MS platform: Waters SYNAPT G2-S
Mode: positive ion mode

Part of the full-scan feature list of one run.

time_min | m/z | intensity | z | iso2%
0.76 | 244.079 | 2.1e3 | - | -
0.76 | 187.072 | 1.7e3 | - | -
0.76 | 164.921 | 1.6e3 | - | -
0.76 | 114.092 | 1.5e3 | - | -
0.76 | 332.094 | 1.3e3 | - | -
0.76 | 243.097 | 1.3e3 | - | -
0.85 | 169.061 | 3.4e3 | - | -
0.85 | 126.055 | 3.2e3 | - | -
0.85 | 297.107 | 3.2e3 | - | -
0.85 | 231.097 | 3.1e3 | - | -
0.85 | 152.069 | 2.9e3 | - | -
0.85 | 173.092 | 2.7e3 | - | -
0.85 | 172.096 | 2.7e3 | - | -
0.85 | 136.062 | 2.5e3 | - | -
0.85 | 183.077 | 2.4e3 | - | -
0.85 | 170.081 | 2.4e3 | - | -
0.85 | 255.095 | 2.3e3 | - | -
0.85 | 155.082 | 2.2e3 | - | -
0.85 | 176.128 | 1.7e3 | - | -
0.85 | 280.091 | 1.6e3 | - | -
0.85 | 265.085 | 1.5e3 | - | -
0.85 | 127.087 | 1.5e3 | - | -
0.85 | 220.118 | 1.4e3 | - | -
0.85 | 245.114 | 1.3e3 | - | -
0.85 | 308.085 | 1.2e3 | - | -
0.85 | 241.031 | 8.9e2 | - | -
0.91 | 209.056 | 3.2e3 | - | -
0.91 | 154.061 | 2.2e3 | - | -
0.91 | 142.939 | 1.7e3 | - | -
0.91 | 284.074 | 1.6e3 | - | -
0.91 | 150.019 | 1.4e3 | - | -
0.99 | 224.066 | 2.6e3 | - | -
0.99 | 132.988 | 2.0e3 | - | -
0.99 | 180.051 | 1.7e3 | - | -
0.99 | 185.103 | 1.3e3 | - | -
0.99 | 144.082 | 1.2e3 | - | -
0.99 | 202.087 | 9.7e2 | - | -
0.99 | 369.056 | 4.6e2 | - | -
1.04 | 199.108 | 2.9e3 | - | -
1.04 | 349.139 | 2.3e3 | - | -
1.04 | 353.084 | 2.2e3 | 1 | -
1.04 | 230.081 | 2.1e3 | - | -
1.04 | 159.077 | 2.1e3 | - | -
1.04 | 157.013 | 2.0e3 | - | -
1.04 | 158.093 | 1.9e3 | - | -
1.04 | 137.060 | 1.9e3 | - | -
1.04 | 350.122 | 1.7e3 | - | -
1.04 | 311.073 | 1.6e3 | - | -
1.04 | 197.006 | 1.6e3 | - | -
1.04 | 229.097 | 1.5e3 | - | -
1.04 | 332.112 | 1.3e3 | - | -
1.04 | 171.113 | 1.2e3 | - | -
1.04 | 331.128 | 1.1e3 | - | -
1.04 | 172.041 | 7.9e2 | - | -
1.04 | 111.008 | 7.4e2 | - | -
1.04 | 173.961 | 6.9e2 | - | -
1.04 | 205.097 | 5.0e2 | - | -
1.10 | 101.060 | 3.1e3 | - | -
1.10 | 304.067 | 3.0e3 | - | -
1.10 | 181.097 | 2.9e3 | - | -
1.10 | 276.071 | 2.8e3 | - | -
1.10 | 194.045 | 2.2e3 | - | -
1.10 | 275.124 | 1.5e3 | - | -
1.10 | 272.112 | 1.1e3 | - | -
1.10 | 168.030 | 9.7e2 | - | -
1.10 | 124.991 | 8.9e2 | - | -
1.18 | 213.123 | 3.1e3 | - | -
1.18 | 291.162 | 2.4e3 | - | -
1.18 | 230.102 | 2.2e3 | - | -
1.18 | 325.053 | 2.1e3 | - | -
1.18 | 211.108 | 1.6e3 | - | -
1.18 | 184.097 | 1.5e3 | - | -
1.18 | 167.082 | 1.0e3 | - | -
1.18 | 289.150 | 3.9e2 | - | -
1.24 | 256.093 | 2.9e3 | - | -
1.24 | 199.082 | 2.1e3 | - | -
1.24 | 198.074 | 2.1e3 | - | -
1.24 | 442.105 | 1.7e3 | - | -
1.24 | 231.134 | 8.5e2 | - | -
1.24 | 182.045 | 7.4e2 | - | -
1.24 | 406.095 | 5.7e2 | - | -
1.24 | 269.161 | 5.1e2 | - | -
1.24 | 345.079 | 4.6e2 | - | -
1.24 | 191.031 | 4.1e2 | - | -
1.32 | 151.061 | 2.9e3 | - | -
1.32 | 136.062 | 2.8e3 | - | -
1.32 | 136.932 | 2.6e3 | - | -
1.32 | 268.103 | 2.2e3 | - | -
1.32 | 242.063 | 1.4e3 | - | -
1.32 | 366.177 | 9.4e2 | - | -
1.32 | 129.055 | 8.2e2 | - | -
1.32 | 176.035 | 6.9e2 | - | -
1.32 | 152.082 | 5.3e2 | - | -
1.32 | 110.010 | 4.8e2 | - | -
1.38 | 110.060 | 2.9e3 | - | -
1.38 | 185.042 | 2.7e3 | - | -
1.38 | 108.045 | 2.3e3 | - | -
1.38 | 185.092 | 2.0e3 | - | -
1.38 | 273.058 | 1.3e3 | - | -
1.38 | 143.001 | 7.7e2 | - | -
1.38 | 215.971 | 5.2e2 | - | -
1.45 | 149.023 | 3.4e3 | - | -
1.45 | 235.049 | 2.0e3 | - | -
1.45 | 104.071 | 1.7e3 | - | -
1.45 | 300.051 | 1.1e3 | - | -
1.45 | 261.098 | 1.0e3 | - | -
1.45 | 141.001 | 9.6e2 | - | -
1.45 | 140.045 | 6.5e2 | - | -
1.51 | 143.034 | 2.8e3 | - | -
1.51 | 381.018 | 2.1e3 | - | -
1.51 | 187.108 | 1.9e3 | - | -
1.51 | 255.074 | 1.6e3 | - | -
1.51 | 199.059 | 1.5e3 | - | -
1.51 | 261.082 | 1.5e3 | - | -
1.51 | 186.056 | 1.3e3 | - | -
1.51 | 190.046 | 1.3e3 | - | -
1.51 | 137.988 | 8.0e2 | - | -
1.51 | 195.912 | 7.4e2 | - | -
1.51 | 193.930 | 5.7e2 | - | -
1.57 | 322.039 | 3.3e3 | - | -
1.57 | 423.088 | 3.1e3 | - | -
1.57 | 212.103 | 3.0e3 | - | -
1.57 | 279.094 | 2.4e3 | - | -
1.57 | 230.114 | 1.3e3 | - | -
1.57 | 125.987 | 4.4e2 | - | -
1.57 | 115.038 | 4.2e2 | - | -
1.65 | 215.103 | 1.9e3 | - | -
1.65 | 209.040 | 1.3e3 | - | -
1.65 | 140.034 | 7.3e2 | - | -
1.71 | 244.062 | 2.5e3 | - | -
1.71 | 218.047 | 2.3e3 | - | -
1.71 | 135.031 | 1.4e3 | - | -
1.79 | 212.091 | 3.5e3 | - | -
1.79 | 415.121 | 3.0e3 | - | -
1.79 | 159.066 | 2.8e3 | - | -
1.79 | 126.055 | 1.9e3 | - | -
1.85 | 201.075 | 2.3e3 | - | -
1.85 | 319.068 | 2.2e3 | - | -
1.85 | 100.076 | 2.1e3 | - | -
1.85 | 140.071 | 2.1e3 | - | -
1.85 | 303.071 | 1.9e3 | - | -
1.85 | 184.109 | 1.8e3 | - | -
1.93 | 135.044 | 3.2e3 | - | -
1.93 | 274.093 | 3.0e3 | - | -
1.93 | 226.119 | 2.9e3 | - | -
1.93 | 292.102 | 2.3e3 | - | -
1.93 | 241.069 | 2.0e3 | - | -
1.93 | 224.092 | 2.0e3 | - | -
1.93 | 202.050 | 1.9e3 | - | -
1.93 | 169.134 | 1.4e3 | - | -
1.99 | 229.068 | 2.8e3 | - | -
1.99 | 161.060 | 2.8e3 | - | -
1.99 | 215.140 | 2.5e3 | - | -
1.99 | 111.045 | 2.5e3 | - | -
1.99 | 265.154 | 1.9e3 | - | -
1.99 | 186.021 | 1.6e3 | - | -
2.05 | 299.108 | 3.4e3 | - | -
2.05 | 178.087 | 3.2e3 | - | -
2.05 | 164.071 | 3.1e3 | - | -
2.05 | 154.086 | 3.1e3 | - | -
2.05 | 359.131 | 2.8e3 | - | -
2.05 | 227.139 | 2.5e3 | - | -
2.05 | 164.037 | 2.3e3 | - | -
2.05 | 232.064 | 2.1e3 | - | -
2.05 | 194.081 | 1.7e3 | - | -
2.05 | 148.062 | 1.5e3 | - | -
2.13 | 218.081 | 3.5e3 | - | -
2.13 | 241.119 | 3.4e3 | - | -
2.13 | 403.156 | 3.3e3 | - | -
2.13 | 313.161 | 3.2e3 | - | -
2.13 | 130.087 | 3.1e3 | - | -
2.13 | 183.064 | 2.2e3 | - | -
2.19 | 135.081 | 3.2e3 | - | -
2.19 | 117.071 | 3.2e3 | - | -
2.19 | 145.102 | 3.0e3 | - | -
2.19 | 153.091 | 1.9e3 | - | -
2.19 | 145.065 | 1.9e3 | - | -
2.19 | 441.137 | 1.1e3 | - | -
2.27 | 121.065 | 3.2e3 | - | -
2.27 | 189.091 | 3.0e3 | - | -
2.27 | 177.091 | 2.0e3 | - | -
2.27 | 128.062 | 1.8e3 | - | -
2.27 | 157.102 | 1.5e3 | - | -
2.33 | 259.078 | 1.6e3 | - | -
2.41 | 162.092 | 2.6e3 | - | -
2.41 | 443.152 | 1.4e3 | - | -
2.47 | 137.096 | 3.1e3 | - | -
2.47 | 219.100 | 2.3e3 | - | -
2.47 | 453.173 | 1.5e3 | - | -
2.47 | 215.107 | 1.3e3 | - | -
2.47 | 417.171 | 1.1e3 | - | -
2.53 | 335.147 | 3.0e3 | - | -
2.53 | 253.105 | 2.0e3 | - | -
2.53 | 225.148 | 2.0e3 | - | -
2.53 | 161.133 | 1.7e3 | - | -
2.53 | 255.121 | 1.6e3 | - | -
2.53 | 171.117 | 1.2e3 | - | -
2.61 | 121.102 | 3.0e3 | - | -
2.61 | 167.107 | 3.0e3 | - | -
2.61 | 131.086 | 3.0e3 | - | -
